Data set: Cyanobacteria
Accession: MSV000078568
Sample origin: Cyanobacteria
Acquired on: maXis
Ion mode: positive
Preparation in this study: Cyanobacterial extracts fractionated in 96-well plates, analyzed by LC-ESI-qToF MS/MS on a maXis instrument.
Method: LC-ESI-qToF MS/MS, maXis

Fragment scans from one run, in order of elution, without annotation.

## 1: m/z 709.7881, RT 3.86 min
<peaks>
	126.050, 27
	192.117, 28
	207.124, 23
	240.157, 100
	297.087, 22
	322.164, 31
	322.214, 23
	332.213, 24
	342.162, 29
	355.116, 26
	380.166, 31
	412.127, 30
	429.044, 26
	437.190, 45
	452.672, 26
	469.018, 28
	491.331, 27
	494.238, 25
	502.852, 24
	533.172, 24
	538.788, 31
	543.309, 27
	557.387, 24
	558.746, 24
	576.301, 51
	577.292, 28
	604.291, 26
	625.153, 23
	628.007, 25
	643.211, 25
	644.357, 28
	647.726, 26
	671.786, 25
	687.274, 25
	688.829, 38
	706.480, 25
</peaks>

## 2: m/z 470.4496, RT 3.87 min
<peaks>
	83.871, 37
	130.054, 42
	164.976, 38
	185.163, 87
	210.054, 46
	212.998, 42
	215.149, 38
	229.091, 48
	235.081, 37
	238.068, 89
	239.134, 40
	255.129, 44
	280.137, 40
	320.104, 39
	330.135, 45
	332.119, 38
	355.094, 37
	357.162, 100
	358.169, 38
	360.910, 45
	365.050, 50
	373.146, 38
	381.164, 38
	385.672, 50
	386.147, 70
	386.178, 80
	389.232, 45
	414.182, 41
	414.239, 43
	415.157, 61
	447.657, 42
	452.202, 100
	452.266, 47
	453.211, 59
	467.309, 37
	467.782, 39
</peaks>

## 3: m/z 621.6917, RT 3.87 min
<peaks>
	119.084, 100
	153.069, 67
	157.096, 65
	177.020, 67
	177.095, 62
	185.187, 71
	189.139, 70
	217.027, 60
	217.089, 75
	251.171, 57
	284.188, 59
	293.174, 67
	305.118, 62
	320.122, 64
	371.215, 75
	372.232, 57
	404.877, 79
	416.140, 57
	432.104, 64
	434.108, 75
	435.224, 64
	446.260, 64
	467.146, 73
	485.181, 70
	487.089, 59
	495.225, 76
	497.015, 71
	537.279, 57
	574.322, 65
	579.019, 62
	581.234, 57
	582.237, 71
	607.951, 65
	610.765, 71
	612.256, 59
	619.370, 71
</peaks>

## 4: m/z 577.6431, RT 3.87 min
<peaks>
	66.907, 84
	105.072, 84
	113.042, 60
	204.159, 65
	246.963, 75
	271.172, 71
	289.076, 67
	309.195, 75
	337.175, 86
	368.090, 59
	371.051, 57
	378.682, 70
	407.182, 67
	413.207, 70
	419.214, 52
	420.886, 63
	425.274, 92
	429.123, 68
	437.191, 67
	447.909, 59
	449.667, 57
	465.195, 60
	479.121, 68
	479.256, 70
	486.185, 62
	500.219, 86
	500.579, 59
	510.107, 100
	514.186, 59
	519.574, 71
	538.456, 56
</peaks>

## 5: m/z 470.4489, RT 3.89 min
<peaks>
	61.038, 28
	138.030, 25
	171.065, 23
	185.154, 32
	186.125, 28
	201.085, 24
	219.081, 27
	228.059, 28
	299.155, 29
	305.109, 31
	314.186, 26
	319.101, 31
	319.140, 23
	321.123, 23
	322.990, 25
	323.094, 25
	329.171, 27
	330.127, 26
	331.165, 27
	357.183, 44
	373.198, 23
	375.741, 29
	386.158, 47
	396.160, 24
	396.195, 32
	410.190, 27
	412.212, 27
	414.186, 50
	415.162, 44
	433.267, 24
	433.702, 24
	434.286, 23
	442.506, 26
	450.245, 25
	452.203, 100
	453.210, 24
</peaks>

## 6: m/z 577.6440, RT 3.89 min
<peaks>
	105.068, 51
	109.064, 48
	131.084, 57
	214.141, 59
	231.168, 49
	243.104, 56
	251.130, 60
	261.071, 71
	301.055, 59
	303.043, 53
	307.019, 48
	336.185, 71
	351.119, 60
	355.079, 51
	364.138, 71
	369.171, 77
	378.233, 64
	412.256, 51
	419.228, 100
	440.908, 59
	445.122, 57
	449.275, 65
	452.706, 75
	464.244, 53
	479.277, 49
	491.349, 75
	505.953, 56
	506.249, 52
	519.505, 79
	539.125, 52
	545.264, 55
	546.812, 51
	561.367, 56
	561.755, 61
	562.373, 96
	570.742, 56
</peaks>

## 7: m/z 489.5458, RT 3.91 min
<peaks>
	121.103, 59
	134.096, 58
	135.117, 58
	148.035, 66
	199.071, 66
	216.960, 68
	218.081, 62
	221.002, 63
	237.221, 59
	239.137, 59
	274.086, 64
	282.092, 63
	285.135, 58
	312.126, 71
	331.123, 57
	331.169, 57
	365.050, 55
	368.663, 57
	369.158, 66
	370.162, 74
	390.851, 74
	394.676, 66
	409.172, 84
	410.654, 72
	437.210, 58
	446.209, 76
	451.166, 95
	458.209, 100
	466.230, 57
	467.717, 66
	487.150, 67
	487.330, 64
	487.449, 66
</peaks>

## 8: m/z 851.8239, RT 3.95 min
<peaks>
	129.931, 6
	153.175, 7
	184.132, 5
	240.163, 7
	252.067, 6
	274.204, 5
	318.187, 5
	415.158, 5
	418.180, 5
	437.192, 100
	438.196, 27
	439.199, 12
	441.301, 5
	498.265, 5
	518.254, 6
	529.214, 5
	535.131, 6
	562.165, 7
	582.764, 5
	587.804, 5
	599.760, 6
	641.058, 5
	644.276, 5
	680.426, 5
	683.637, 5
	686.350, 5
	697.472, 5
	714.591, 6
	730.470, 6
	732.585, 6
	749.316, 5
	770.791, 6
	782.257, 5
	787.419, 5
	834.443, 5
	849.628, 5
</peaks>

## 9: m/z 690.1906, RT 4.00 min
<peaks>
	151.074, 40
	201.166, 45
	228.158, 41
	329.123, 40
	401.184, 44
	416.201, 46
	424.699, 53
	425.207, 49
	425.708, 53
	426.209, 51
	446.172, 42
	483.810, 44
	487.229, 45
	502.772, 62
	525.532, 48
	530.279, 41
	530.781, 42
	540.683, 49
	547.751, 48
	554.361, 46
	576.169, 44
	576.236, 57
	593.821, 46
	600.277, 43
	600.945, 45
	610.008, 50
	623.825, 53
	665.826, 100
	677.424, 42
	680.840, 78
	681.337, 57
	681.839, 68
	683.336, 41
	687.245, 46
	687.879, 44
	688.305, 67
</peaks>

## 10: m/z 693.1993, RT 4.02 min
<peaks>
	130.087, 23
	134.096, 29
	200.159, 14
	211.115, 14
	244.932, 14
	308.181, 15
	399.760, 14
	407.246, 15
	416.209, 15
	423.687, 16
	424.710, 23
	425.707, 16
	446.272, 19
	447.303, 15
	454.197, 16
	469.203, 19
	488.227, 16
	529.781, 26
	530.768, 16
	559.251, 14
	560.267, 16
	607.676, 16
	610.268, 16
	611.289, 17
	611.809, 16
	617.228, 26
	664.827, 21
	666.310, 14
	680.829, 26
	681.324, 21
	688.740, 14
	689.845, 100
	689.915, 14
	690.342, 69
	690.847, 83
	691.352, 47
</peaks>

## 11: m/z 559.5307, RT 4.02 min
<peaks>
	142.085, 77
	190.145, 88
	192.937, 87
	200.953, 77
	226.961, 77
	231.110, 68
	233.075, 63
	252.984, 60
	270.989, 62
	272.073, 80
	273.111, 72
	288.927, 83
	299.152, 73
	318.873, 62
	347.074, 87
	357.219, 82
	361.232, 85
	366.100, 100
	380.256, 77
	415.714, 75
	430.249, 65
	431.099, 63
	436.898, 88
	437.231, 65
	459.159, 65
	466.187, 70
	485.294, 60
	494.167, 65
	499.827, 62
	528.487, 68
	536.172, 63
	540.627, 63
	541.243, 75
	553.715, 68
	556.369, 62
	556.791, 68
</peaks>

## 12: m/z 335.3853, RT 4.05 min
<peaks>
	119.082, 31
	153.047, 33
	175.143, 33
	177.121, 31
	179.960, 100
	184.116, 28
	191.082, 31
	194.150, 28
	197.969, 31
	203.992, 28
	204.117, 26
	209.090, 37
	209.128, 34
	224.090, 34
	227.177, 33
	233.017, 39
	233.090, 46
	246.086, 31
	256.982, 28
	257.984, 40
	259.973, 28
	275.980, 29
	276.938, 32
	278.887, 37
	279.046, 28
	284.128, 42
	302.777, 36
	317.209, 30
	327.119, 30
	333.164, 31
	333.201, 96
</peaks>

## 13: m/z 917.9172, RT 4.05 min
<peaks>
	137.090, 31
	158.972, 38
	160.078, 40
	163.120, 35
	174.055, 33
	249.000, 29
	289.100, 31
	292.132, 30
	354.228, 31
	362.189, 31
	375.240, 31
	411.183, 31
	418.287, 35
	470.170, 31
	538.765, 41
	541.183, 31
	544.591, 53
	558.760, 30
	569.237, 30
	570.053, 33
	595.408, 34
	663.868, 31
	698.294, 32
	714.827, 30
	716.833, 40
	723.984, 31
	735.411, 39
	750.243, 34
	789.981, 100
	791.014, 50
	795.094, 33
	803.458, 47
	822.623, 31
	843.290, 40
	848.783, 34
	882.365, 33
</peaks>

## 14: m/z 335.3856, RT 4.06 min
<peaks>
	105.068, 24
	109.101, 21
	119.079, 26
	132.042, 21
	158.924, 22
	164.937, 27
	167.003, 30
	167.070, 28
	174.065, 22
	179.967, 49
	187.112, 26
	189.087, 30
	197.977, 58
	207.095, 24
	215.979, 21
	223.131, 21
	224.148, 21
	224.208, 27
	231.098, 20
	239.082, 34
	257.115, 26
	257.973, 23
	258.273, 24
	260.849, 23
	268.123, 33
	275.194, 29
	276.115, 22
	282.182, 21
	284.138, 38
	291.142, 30
	292.921, 22
	299.199, 22
	319.239, 25
	327.123, 28
	333.157, 21
	333.202, 100
</peaks>

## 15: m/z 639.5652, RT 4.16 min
<peaks>
	133.084, 32
	153.111, 29
	158.959, 28
	242.927, 29
	340.170, 27
	341.084, 28
	349.175, 29
	349.209, 29
	370.820, 28
	377.057, 28
	388.176, 28
	403.192, 35
	480.868, 30
	489.206, 31
	495.239, 27
	507.200, 100
	507.236, 47
	508.208, 72
	509.207, 27
	514.235, 30
	519.193, 37
	523.197, 99
	524.196, 60
	540.242, 29
	548.328, 28
	552.231, 48
	553.238, 36
	558.336, 27
	577.253, 30
	588.668, 35
	590.740, 33
	595.241, 48
	602.927, 33
	604.731, 28
	611.788, 30
	621.331, 35
</peaks>

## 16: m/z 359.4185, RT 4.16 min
<peaks>
	105.029, 100
	134.089, 71
	181.016, 71
	185.095, 57
	212.943, 66
	212.986, 65
	218.995, 54
	236.918, 60
	244.089, 56
	251.120, 85
	258.722, 60
	265.144, 57
	266.127, 72
	279.188, 69
	280.150, 53
	282.272, 53
	285.178, 54
	288.918, 54
	297.104, 57
	313.167, 62
	321.144, 54
	340.192, 57
	357.171, 51
	357.203, 46
	357.250, 50
</peaks>

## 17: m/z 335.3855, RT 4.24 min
<peaks>
	120.082, 9
	160.100, 9
	179.966, 12
	181.072, 11
	196.103, 10
	197.975, 9
	207.072, 10
	215.086, 10
	219.116, 17
	223.089, 12
	224.092, 10
	230.094, 10
	231.101, 36
	238.109, 16
	245.093, 11
	246.082, 9
	253.107, 17
	257.985, 10
	259.107, 10
	260.118, 19
	265.102, 9
	268.119, 100
	269.065, 11
	269.124, 14
	275.129, 12
	284.129, 32
	290.112, 10
	291.138, 56
	292.149, 18
	333.199, 10
</peaks>

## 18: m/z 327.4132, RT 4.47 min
<peaks>
	118.999, 32
	119.079, 30
	125.058, 32
	133.062, 32
	154.941, 38
	158.921, 36
	174.985, 30
	180.984, 35
	184.976, 42
	203.086, 29
	208.891, 31
	212.992, 27
	216.995, 30
	237.212, 30
	247.151, 30
	250.006, 27
	251.225, 32
	259.040, 30
	259.209, 38
	262.104, 35
	267.003, 27
	267.114, 34
	277.217, 34
	281.164, 32
	284.148, 34
	285.141, 40
	285.283, 100
	289.211, 28
	297.063, 35
	307.189, 36
	325.159, 46
	325.232, 49
</peaks>

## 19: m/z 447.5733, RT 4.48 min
<peaks>
	120.109, 25
	134.094, 37
	201.128, 41
	207.098, 26
	212.064, 34
	218.139, 25
	236.145, 100
	237.142, 50
	245.088, 35
	253.152, 28
	259.033, 33
	284.903, 26
	291.082, 39
	293.170, 31
	295.163, 32
	309.958, 29
	314.098, 41
	317.003, 35
	334.880, 28
	341.022, 28
	346.063, 24
	365.232, 29
	375.182, 32
	380.931, 28
	381.098, 28
	381.654, 26
	387.977, 37
	391.213, 26
	396.049, 27
	399.259, 24
	409.682, 36
	414.299, 34
	426.850, 35
	428.343, 58
</peaks>

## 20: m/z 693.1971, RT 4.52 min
<peaks>
	227.207, 28
	228.155, 30
	253.105, 29
	268.116, 28
	285.141, 36
	303.171, 28
	309.145, 31
	315.118, 30
	372.182, 33
	400.281, 36
	425.207, 28
	437.193, 27
	472.774, 32
	487.233, 31
	496.234, 30
	506.271, 29
	520.072, 36
	530.309, 34
	544.251, 31
	557.345, 31
	564.196, 32
	575.290, 27
	579.885, 28
	586.247, 28
	601.355, 31
	603.841, 30
	606.312, 36
	623.696, 31
	625.352, 28
	662.381, 28
	665.322, 31
	673.298, 36
	689.845, 100
	690.342, 81
	690.839, 66
	691.331, 51
</peaks>

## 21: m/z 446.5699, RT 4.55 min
<peaks>
	131.072, 15
	144.098, 19
	202.168, 12
	219.101, 10
	219.137, 11
	236.148, 100
	237.148, 28
	237.187, 10
	238.151, 12
	249.996, 11
	252.105, 12
	269.823, 10
	269.934, 9
	281.154, 10
	285.241, 13
	326.091, 12
	327.931, 13
	331.064, 9
	347.158, 12
	347.193, 13
	351.403, 12
	378.845, 10
	384.352, 11
	387.307, 10
	388.895, 11
	395.677, 11
	395.997, 10
	409.047, 13
	421.666, 11
	422.124, 10
	423.712, 12
	428.333, 48
	429.350, 14
	430.232, 12
	430.341, 17
	444.276, 12
</peaks>

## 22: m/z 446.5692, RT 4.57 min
<peaks>
	119.095, 9
	135.054, 10
	137.099, 9
	157.138, 11
	203.058, 10
	212.209, 10
	224.024, 11
	236.147, 100
	240.894, 9
	266.107, 10
	269.082, 11
	281.167, 12
	285.248, 10
	287.123, 11
	287.930, 10
	298.877, 10
	306.949, 11
	332.083, 12
	332.297, 11
	337.147, 13
	338.825, 11
	343.234, 15
	351.008, 11
	367.129, 9
	372.163, 9
	378.218, 14
	393.341, 19
	401.238, 9
	410.134, 12
	423.671, 12
	428.333, 41
	429.267, 9
	429.335, 16
	430.237, 11
	430.361, 9
	443.201, 10
</peaks>

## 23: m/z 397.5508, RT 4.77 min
<peaks>
	100.073, 59
	165.068, 59
	214.010, 66
	226.033, 69
	241.071, 56
	243.086, 54
	251.096, 59
	254.903, 60
	263.126, 66
	264.118, 57
	270.101, 66
	273.852, 54
	286.255, 56
	294.238, 70
	300.896, 56
	309.051, 60
	310.151, 54
	320.222, 80
	320.941, 64
	321.016, 56
	329.084, 69
	331.003, 60
	335.077, 61
	338.301, 100
	339.202, 63
	339.305, 57
	348.162, 64
	351.179, 73
	359.144, 59
	362.989, 71
	364.123, 54
	367.232, 56
	377.205, 83
	388.138, 67
	395.208, 57
</peaks>

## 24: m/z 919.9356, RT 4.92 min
<peaks>
	131.047, 72
	212.087, 41
	225.118, 38
	231.101, 44
	247.138, 50
	255.128, 40
	299.214, 45
	331.151, 100
	343.182, 46
	362.196, 54
	445.188, 45
	466.315, 40
	494.259, 45
	511.108, 38
	565.965, 44
	566.017, 46
	593.292, 40
	611.192, 49
	672.358, 45
	675.975, 48
	677.971, 51
	678.997, 47
	694.134, 46
	705.842, 39
	720.614, 38
	740.724, 50
	784.802, 40
	789.972, 49
	790.020, 39
	790.375, 39
	806.054, 43
	848.219, 46
	851.409, 38
	854.437, 44
	872.033, 43
	882.825, 43
</peaks>

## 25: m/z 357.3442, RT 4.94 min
<peaks>
	113.073, 21
	134.853, 28
	193.122, 25
	199.072, 22
	201.093, 29
	203.069, 21
	204.078, 24
	204.862, 23
	206.055, 29
	217.083, 24
	224.065, 24
	232.064, 23
	247.132, 22
	258.118, 25
	273.144, 22
	274.120, 21
	274.153, 23
	275.122, 21
	277.136, 25
	281.110, 31
	289.118, 24
	290.112, 26
	301.179, 25
	302.110, 92
	303.110, 42
	305.135, 24
	311.158, 50
	313.175, 39
	314.174, 21
	318.124, 22
	328.059, 22
	329.172, 100
	330.173, 33
	337.660, 24
	340.713, 24
	342.239, 22
</peaks>

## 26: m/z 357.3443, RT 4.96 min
<peaks>
	97.998, 15
	100.939, 15
	137.092, 15
	171.099, 15
	173.090, 15
	178.060, 15
	191.076, 15
	201.085, 25
	203.106, 19
	204.071, 27
	206.053, 22
	208.093, 16
	208.754, 14
	217.079, 15
	218.090, 17
	221.038, 14
	230.110, 14
	231.058, 31
	237.059, 14
	258.118, 16
	259.953, 15
	269.111, 15
	274.115, 18
	276.135, 14
	283.263, 14
	290.119, 16
	302.110, 90
	311.129, 17
	311.160, 28
	313.174, 19
	314.176, 23
	329.169, 100
	330.173, 14
	331.176, 34
	338.700, 15
	355.150, 21
</peaks>

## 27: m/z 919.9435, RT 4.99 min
<peaks>
	131.045, 35
	174.036, 45
	231.101, 100
	232.098, 34
	291.164, 41
	302.116, 39
	319.937, 39
	324.078, 43
	351.392, 41
	399.108, 36
	431.157, 35
	473.232, 41
	482.074, 43
	535.067, 43
	551.854, 36
	565.984, 33
	567.799, 36
	582.169, 33
	603.358, 35
	613.887, 41
	630.753, 36
	657.354, 35
	679.197, 36
	717.723, 36
	726.712, 45
	731.951, 42
	734.845, 42
	790.393, 38
	793.764, 33
	824.096, 33
	830.036, 36
	831.315, 33
	848.493, 37
	848.533, 48
	878.675, 46
	890.214, 33
</peaks>

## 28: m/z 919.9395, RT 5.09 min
<peaks>
	123.942, 24
	131.047, 100
	150.093, 21
	185.073, 21
	198.160, 29
	231.103, 65
	242.952, 20
	267.160, 26
	268.951, 20
	272.116, 24
	305.174, 22
	331.156, 21
	332.162, 20
	414.186, 24
	473.231, 58
	474.234, 21
	477.119, 20
	491.071, 26
	503.227, 24
	516.802, 20
	521.258, 25
	556.800, 26
	611.326, 21
	652.190, 20
	657.327, 26
	659.339, 24
	659.395, 25
	669.200, 20
	713.252, 22
	784.268, 21
	789.986, 31
	806.411, 20
	813.211, 24
	817.785, 20
	862.056, 27
	863.038, 20
</peaks>

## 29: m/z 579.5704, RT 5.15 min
<peaks>
	208.053, 7
	210.133, 8
	232.004, 8
	263.158, 9
	271.923, 7
	293.133, 7
	308.154, 7
	322.218, 8
	346.234, 7
	346.426, 7
	349.206, 7
	353.263, 100
	354.268, 34
	355.272, 12
	369.447, 7
	374.223, 7
	382.841, 8
	386.693, 9
	395.270, 12
	396.727, 9
	409.240, 11
	437.760, 7
	459.219, 7
	462.286, 7
	471.750, 7
	502.576, 7
	519.248, 7
	520.232, 9
	538.230, 7
	539.259, 7
	543.282, 8
	558.497, 7
	561.260, 7
	562.814, 7
	573.145, 7
	577.811, 37
</peaks>

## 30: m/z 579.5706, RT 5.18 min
<peaks>
	101.119, 8
	110.064, 10
	143.088, 10
	166.097, 13
	187.024, 9
	202.771, 8
	240.074, 10
	264.150, 8
	308.160, 9
	321.137, 9
	324.135, 7
	335.179, 7
	353.265, 100
	354.270, 8
	382.132, 8
	393.195, 8
	400.238, 9
	411.199, 10
	451.060, 7
	457.742, 19
	474.995, 8
	483.114, 8
	491.958, 7
	503.910, 8
	516.200, 8
	522.094, 9
	537.980, 7
	539.786, 8
	560.252, 7
	563.166, 7
	563.267, 8
	564.702, 7
	569.298, 8
	570.828, 12
	575.725, 8
	577.810, 58
</peaks>

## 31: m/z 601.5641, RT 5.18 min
<peaks>
	198.963, 86
	207.064, 86
	224.158, 59
	228.980, 68
	270.980, 100
	302.216, 83
	345.028, 66
	399.191, 93
	427.114, 68
	427.653, 59
	433.225, 59
	441.293, 71
	444.203, 69
	471.918, 76
	485.207, 68
	526.815, 69
	537.542, 61
	580.269, 64
	583.261, 66
	598.339, 73
	599.228, 73
</peaks>

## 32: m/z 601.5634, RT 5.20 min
<peaks>
	92.997, 35
	170.043, 41
	175.106, 32
	183.022, 28
	210.964, 35
	226.957, 30
	234.157, 28
	241.160, 28
	270.983, 100
	290.187, 33
	306.977, 39
	308.146, 59
	334.145, 37
	345.024, 31
	345.205, 31
	349.235, 31
	357.136, 31
	365.278, 32
	406.183, 33
	416.721, 31
	447.198, 28
	452.295, 28
	492.254, 42
	497.819, 40
	499.200, 30
	500.299, 36
	508.153, 37
	513.045, 32
	517.467, 32
	521.185, 38
	522.385, 28
	542.234, 31
	551.699, 31
	557.453, 29
	565.946, 34
	587.337, 29
</peaks>

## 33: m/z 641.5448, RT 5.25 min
<peaks>
	136.032, 72
	199.105, 59
	219.087, 54
	251.155, 54
	258.848, 55
	380.252, 53
	413.089, 64
	425.356, 54
	425.741, 70
	431.273, 53
	452.211, 57
	466.218, 54
	468.049, 66
	509.173, 100
	514.619, 55
	520.322, 86
	521.812, 68
	527.258, 63
	538.626, 78
	554.221, 59
	555.221, 64
	556.217, 62
	557.331, 61
	563.242, 63
	565.180, 58
	581.205, 88
	583.229, 58
	592.740, 57
	594.238, 59
	597.152, 59
	598.249, 54
	599.252, 91
	601.614, 70
	602.266, 66
	623.250, 70
	627.334, 67
</peaks>

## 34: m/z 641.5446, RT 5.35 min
<peaks>
	125.063, 12
	263.966, 10
	347.226, 10
	372.162, 10
	382.074, 11
	464.225, 19
	466.324, 10
	475.213, 10
	475.704, 10
	482.279, 11
	495.204, 34
	496.209, 20
	505.179, 10
	509.180, 56
	509.237, 17
	510.180, 21
	510.221, 26
	511.184, 15
	519.203, 26
	520.205, 27
	521.182, 24
	522.258, 10
	523.236, 11
	537.214, 16
	549.160, 11
	551.232, 15
	554.216, 100
	555.221, 51
	565.251, 10
	569.232, 17
	578.344, 10
	581.201, 23
	582.220, 21
	588.224, 11
	595.121, 10
	622.269, 24
</peaks>

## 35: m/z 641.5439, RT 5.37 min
<peaks>
	161.053, 14
	166.079, 12
	193.117, 12
	262.964, 14
	310.171, 12
	370.675, 12
	371.160, 50
	431.686, 14
	474.181, 13
	477.097, 13
	495.200, 28
	496.207, 22
	497.716, 12
	500.232, 14
	509.181, 50
	510.182, 39
	511.189, 17
	519.202, 14
	520.203, 30
	521.213, 14
	522.186, 18
	525.252, 17
	537.214, 17
	539.192, 13
	542.214, 17
	548.205, 15
	554.155, 16
	554.214, 100
	555.210, 19
	557.251, 12
	566.225, 12
	567.566, 14
	581.211, 17
	582.204, 12
	605.265, 15
	608.304, 12
</peaks>

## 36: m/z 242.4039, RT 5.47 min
<peaks>
	67.084, 20
	92.056, 30
	101.001, 24
	133.065, 22
	137.134, 23
	140.135, 19
	157.995, 19
	162.113, 22
	162.972, 100
	171.096, 26
	180.981, 57
	201.137, 23
	204.108, 28
	217.037, 22
	223.048, 28
	226.114, 22
	227.033, 25
	227.177, 20
	230.092, 27
	235.203, 22
</peaks>

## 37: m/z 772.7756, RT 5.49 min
<peaks>
	203.064, 27
	204.063, 26
	235.054, 23
	317.178, 25
	331.206, 24
	347.234, 23
	362.944, 23
	369.179, 23
	380.148, 24
	387.206, 23
	404.281, 25
	422.075, 22
	434.241, 22
	441.289, 24
	444.260, 27
	446.285, 39
	447.292, 35
	510.413, 25
	511.263, 32
	516.983, 23
	559.274, 22
	592.328, 23
	593.321, 57
	594.337, 32
	624.338, 100
	625.353, 48
	627.335, 23
	629.400, 23
	647.423, 23
	677.923, 25
	689.985, 23
	691.135, 29
	692.046, 25
	735.040, 25
	770.881, 24
	770.936, 26
</peaks>

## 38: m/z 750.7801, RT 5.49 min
<peaks>
	95.120, 7
	109.966, 6
	138.094, 7
	143.081, 7
	165.163, 7
	263.233, 7
	290.153, 6
	317.100, 7
	366.146, 7
	377.178, 8
	378.188, 24
	379.186, 7
	387.151, 6
	399.033, 9
	425.315, 8
	431.224, 8
	437.194, 6
	446.711, 6
	488.984, 6
	489.781, 7
	523.359, 6
	528.131, 9
	533.196, 8
	570.344, 100
	570.477, 7
	571.348, 45
	585.776, 8
	588.368, 8
	609.773, 7
	636.749, 8
	657.762, 7
	664.366, 13
	698.805, 6
	722.380, 8
	744.689, 6
	748.931, 7
</peaks>

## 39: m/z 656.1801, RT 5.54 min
<peaks>
	228.156, 9
	344.780, 7
	435.353, 8
	479.748, 7
	497.730, 7
	509.217, 8
	519.206, 9
	523.194, 21
	524.241, 18
	525.224, 8
	526.396, 7
	529.078, 9
	533.223, 9
	534.225, 14
	535.216, 11
	539.222, 15
	540.220, 10
	541.233, 15
	551.226, 23
	552.240, 8
	553.209, 9
	554.573, 8
	564.188, 9
	568.230, 100
	569.232, 48
	570.236, 22
	583.252, 11
	595.219, 25
	596.220, 9
	597.238, 11
	609.237, 7
	611.248, 11
	612.243, 11
	637.219, 8
	640.215, 12
	654.233, 8
</peaks>

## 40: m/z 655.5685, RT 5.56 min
<peaks>
	226.951, 6
	465.230, 7
	467.202, 9
	479.241, 7
	481.213, 7
	491.198, 10
	492.210, 8
	495.240, 12
	497.218, 7
	505.220, 11
	509.212, 12
	518.187, 7
	519.201, 7
	520.200, 11
	523.199, 34
	524.203, 18
	525.207, 17
	527.225, 7
	533.217, 16
	534.223, 7
	536.199, 17
	539.226, 37
	540.233, 41
	541.237, 8
	551.229, 38
	552.230, 20
	553.205, 53
	554.210, 23
	567.231, 8
	568.231, 100
	569.234, 35
	570.234, 11
	595.220, 19
	596.222, 17
	611.243, 13
	639.231, 6
</peaks>
